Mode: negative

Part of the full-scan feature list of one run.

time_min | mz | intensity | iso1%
2.92 | 296.786 | 2.8e1 | -
2.92 | 361.708 | 2.7e1 | -
2.92 | 187.878 | 1.9e1 | -
2.92 | 429.778 | 1.7e1 | -
2.92 | 239.859 | 1.4e1 | -
2.94 | 148.895 | 2.0e1 | -
2.94 | 174.891 | 1.3e1 | -
2.94 | 297.798 | 1.1e1 | -
2.96 | 244.852 | 2.4e1 | -
2.96 | 190.879 | 2.0e1 | -
2.96 | 184.883 | 1.4e1 | -
2.96 | 408.705 | 1.2e1 | -
2.98 | 146.892 | 3.7e1 | -
2.98 | 540.696 | 1.4e1 | -
2.98 | 412.745 | 1.0e1 | -
2.99 | 401.801 | 2.0e1 | -
2.99 | 320.760 | 1.7e1 | -
3.01 | 202.885 | 2.2e1 | -
3.01 | 218.821 | 2.1e1 | -
3.04 | 144.890 | 3.4e1 | -
3.04 | 238.860 | 1.8e1 | -
3.06 | 166.885 | 2.2e1 | -
3.06 | 511.610 | 1.6e1 | -
3.08 | 298.778 | 3.4e1 | -
3.08 | 446.669 | 2.4e1 | -
3.08 | 163.882 | 1.7e1 | -
3.09 | 533.699 | 1.5e1 | -
3.11 | 995.960 | 3.6e1 | -
3.11 | 243.848 | 1.9e1 | -
3.16 | 246.926 | 2.7e1 | -
3.21 | 242.858 | 2.2e1 | -
3.21 | 148.898 | 2.0e1 | -
3.25 | 137.002 | 2.9e1 | -
3.25 | 244.851 | 2.8e1 | -
3.28 | 142.888 | 2.0e1 | -
3.30 | 270.853 | 2.7e1 | -
3.30 | 246.847 | 2.5e1 | -
3.30 | 299.772 | 2.0e1 | -
3.33 | 242.852 | 3.4e1 | -
3.33 | 298.783 | 2.8e1 | -
3.35 | 243.851 | 2.7e1 | -
3.37 | 390.796 | 1.9e1 | -
3.38 | 248.852 | 1.3e1 | -
3.42 | 140.894 | 2.7e1 | -
3.44 | 190.878 | 2.3e1 | -
3.44 | 220.817 | 2.1e1 | -
3.45 | 320.751 | 1.6e1 | -
3.47 | 188.879 | 2.3e1 | -
3.49 | 342.842 | 1.6e1 | -
3.50 | 238.858 | 2.3e1 | -
3.52 | 250.937 | 3.7e1 | -
3.52 | 477.009 | 3.2e1 | -
3.54 | 759.050 | 3.8e1 | -
3.54 | 242.858 | 3.1e1 | -
3.55 | 309.766 | 1.7e1 | -
3.57 | 102.934 | 1.7e1 | -
3.57 | 101.963 | 1.4e1 | -
3.59 | 359.701 | 1.8e1 | -
3.61 | 220.821 | 2.2e1 | -
3.61 | 799.141 | 2.1e1 | -
3.62 | 362.707 | 2.6e1 | -
3.62 | 244.853 | 2.3e1 | -
3.62 | 361.702 | 1.9e1 | -
3.62 | 166.884 | 1.9e1 | -
3.62 | 142.891 | 1.8e1 | -
3.64 | 190.881 | 2.2e1 | -
3.66 | 143.892 | 2.4e1 | -
3.69 | 967.982 | 3.6e1 | -
3.69 | 238.862 | 2.0e1 | -
3.71 | 240.859 | 3.7e1 | -
3.71 | 446.661 | 1.6e1 | -
3.76 | 101.963 | 1.4e1 | -
3.79 | 250.936 | 3.5e1 | -
3.79 | 298.784 | 2.6e1 | -
3.79 | 299.778 | 2.5e1 | -
3.79 | 365.708 | 2.5e1 | -
3.79 | 362.712 | 2.4e1 | -
3.79 | 244.849 | 2.2e1 | -
3.79 | 220.821 | 2.2e1 | -
3.79 | 145.892 | 2.2e1 | -
3.81 | 303.781 | 3.6e1 | -
3.81 | 270.856 | 2.3e1 | -
3.81 | 202.886 | 2.2e1 | -
3.83 | 246.928 | 3.5e1 | -
3.83 | 310.775 | 3.0e1 | -
3.83 | 724.862 | 1.5e1 | -
3.86 | 144.892 | 3.1e1 | -
4.01 | 303.772 | 3.6e1 | -
4.03 | 246.927 | 3.1e1 | -
4.05 | 366.712 | 2.2e1 | -
4.06 | 448.665 | 1.7e1 | -
4.08 | 250.932 | 3.1e1 | -
4.08 | 222.820 | 1.9e1 | -
4.10 | 102.931 | 1.7e1 | -
4.12 | 307.773 | 3.3e1 | -
4.12 | 299.775 | 2.7e1 | -
4.12 | 243.851 | 2.3e1 | -
4.12 | 190.879 | 2.0e1 | -
4.12 | 163.884 | 1.5e1 | -
4.13 | 137.003 | 3.2e1 | -
